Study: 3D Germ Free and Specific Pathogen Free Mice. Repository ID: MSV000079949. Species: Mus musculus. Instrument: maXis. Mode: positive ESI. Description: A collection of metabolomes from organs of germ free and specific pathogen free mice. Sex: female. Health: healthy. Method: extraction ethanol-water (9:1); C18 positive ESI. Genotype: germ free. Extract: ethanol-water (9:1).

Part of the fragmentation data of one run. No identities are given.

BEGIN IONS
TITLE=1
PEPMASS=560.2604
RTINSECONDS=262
560.2590 999
504.2626 112
557.2482 112
460.9321 111
321.1078 107
322.1595 107
558.2409 107
88.0454 104
262.1127 104
410.8034 102
165.0497 99
508.1760 99
132.0854 94
175.1146 94
183.0544 94
255.0900 94
198.0273 92
354.8496 90
455.1081 89
223.1109 87
169.1402 85
525.2437 84
210.1458 82
126.0274 79
133.9790 79
148.0085 79
205.0963 79
213.1243 79
END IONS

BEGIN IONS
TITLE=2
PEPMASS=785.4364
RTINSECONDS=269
480.2766 999
538.2791 878
498.2860 672
481.2787 658
539.2869 433
462.2693 345
126.0274 303
499.2981 252
516.2933 246
501.2929 191
540.2843 162
533.2885 158
534.3165 154
528.2489 140
482.2893 136
484.2487 130
520.2770 130
263.1824 127
462.3504 127
476.0729 123
767.4504 123
542.2756 119
488.7868 116
278.1757 114
481.3442 114
497.3277 112
514.2798 112
253.8376 108
END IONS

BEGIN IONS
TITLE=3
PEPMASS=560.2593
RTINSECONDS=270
560.2626 999
523.2264 180
536.2359 147
558.2394 123
123.0860 118
478.7704 115
170.0697 110
159.0456 104
208.0620 104
184.0698 103
202.1636 103
554.2471 103
185.1026 99
392.1842 99
502.2742 98
365.1766 96
558.3055 96
507.5851 94
189.0737 91
314.1609 91
415.0735 91
512.2220 91
203.1455 89
317.9741 89
526.1907 89
264.7650 88
355.2508 84
518.2140 84
END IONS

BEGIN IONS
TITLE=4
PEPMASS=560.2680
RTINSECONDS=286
560.2620 999
462.2830 133
524.2414 130
558.2451 130
314.0802 125
133.1110 114
217.1452 114
442.3044 114
516.1840 114
243.1379 98
281.2046 93
295.2424 93
298.0651 92
93.0803 90
165.0577 89
312.0930 89
419.1947 89
424.9611 89
538.2243 89
536.2293 87
147.1251 84
298.1390 84
348.2868 84
552.2465 82
458.0186 81
518.2914 81
186.1145 79
193.0827 79
END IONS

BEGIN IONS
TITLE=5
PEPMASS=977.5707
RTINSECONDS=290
462.2788 999
463.2840 302
480.2692 180
538.2899 137
143.0881 131
229.0944 131
230.0979 128
454.7060 126
558.2323 118
464.2205 115
791.1960 115
668.3222 109
186.1089 107
285.1113 98
429.2168 98
185.1027 94
464.2767 94
554.2499 86
539.2913 85
829.6116 85
406.2134 83
427.1725 83
481.2879 83
405.2308 81
462.3280 81
419.2636 77
127.0650 71
516.3154 69
END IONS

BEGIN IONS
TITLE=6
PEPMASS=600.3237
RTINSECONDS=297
184.0766 999
125.0045 166
124.0872 108
489.1879 105
261.1489 102
454.2066 95
91.0645 92
104.1166 90
213.1452 89
404.9433 87
563.1425 86
581.1340 86
146.1095 84
241.0627 84
307.2101 84
104.9783 83
191.1103 83
199.1343 83
434.4636 83
477.2154 83
284.9506 81
351.1681 78
564.3224 78
582.3854 78
258.1038 77
264.2644 77
318.7585 77
470.9874 74
END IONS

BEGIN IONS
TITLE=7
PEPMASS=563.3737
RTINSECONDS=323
563.3735 999
466.8191 142
153.0468 136
447.1665 131
451.1434 131
282.9134 125
224.0145 121
345.1475 121
446.7546 113
357.2390 111
149.0066 106
454.2690 106
131.0981 102
227.0174 100
431.2737 100
222.1559 98
469.1025 96
265.9986 94
184.0913 92
207.1254 92
427.2583 92
227.9828 88
338.2761 88
126.0229 86
366.3168 86
460.0280 86
496.2288 86
523.6581 86
END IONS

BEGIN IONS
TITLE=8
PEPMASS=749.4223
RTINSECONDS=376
437.1911 999
438.1954 567
438.2747 220
439.1898 185
184.0914 124
437.2666 119
543.2623 119
546.6451 119
359.2107 113
379.1887 113
369.1832 108
603.0924 106
503.0719 104
235.1670 103
290.0157 103
193.1073 101
339.1910 101
397.2103 101
563.3396 101
337.2315 99
358.3598 98
693.3840 92
151.1569 91
336.2255 91
437.0937 91
471.1372 91
433.0759 89
319.1875 87
END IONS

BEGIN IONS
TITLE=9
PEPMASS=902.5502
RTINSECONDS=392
542.3211 999
566.3181 358
543.3246 277
590.3192 240
483.2502 169
104.1145 122
484.2527 117
568.3251 110
591.3301 104
507.2591 95
520.3381 95
544.3320 89
546.2507 87
548.2909 87
531.2563 84
361.3202 69
632.1992 66
86.1048 62
408.2498 62
109.1095 61
542.4570 60
592.3363 60
551.7982 59
530.2711 58
431.8982 57
464.9107 57
240.1006 54
338.3426 53
END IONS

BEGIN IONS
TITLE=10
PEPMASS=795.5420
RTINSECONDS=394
795.5453 999
117.0985 229
542.3148 213
184.0798 211
104.1176 183
660.1708 149
673.8422 132
413.2352 130
140.9656 125
441.2531 125
735.4548 125
437.1867 117
720.4431 111
231.1000 110
438.2052 110
426.0185 106
129.0827 104
442.2496 104
124.0184 102
508.2347 102
632.1884 102
639.4161 102
264.2671 100
699.3745 100
225.1615 98
484.2620 98
599.0862 98
383.2243 96
END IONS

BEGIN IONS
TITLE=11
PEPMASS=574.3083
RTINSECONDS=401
313.2746 999
314.2782 399
184.0763 264
239.2376 187
155.0193 140
83.0948 131
261.0383 116
313.3220 113
315.2829 96
173.0229 91
104.1145 80
109.1118 74
221.2328 73
216.1504 72
230.9038 71
327.0271 71
185.0768 69
251.1185 67
97.1136 66
227.1166 66
83.1093 65
156.0270 63
175.0229 62
315.1661 62
118.1053 61
317.2056 60
123.1214 59
313.0207 59
END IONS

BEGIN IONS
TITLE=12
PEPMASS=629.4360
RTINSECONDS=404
319.2233 999
333.2045 831
301.2142 560
334.2035 322
302.2151 224
317.2061 220
320.2277 215
321.2090 193
303.2321 142
335.1887 130
184.0769 128
141.0600 120
244.8764 118
347.1843 113
331.1878 107
294.7641 105
318.9070 105
247.0837 98
371.2184 98
287.0107 95
433.0841 95
291.1992 93
477.7053 93
519.2372 93
333.2672 92
175.1095 90
313.2314 90
292.2066 88
END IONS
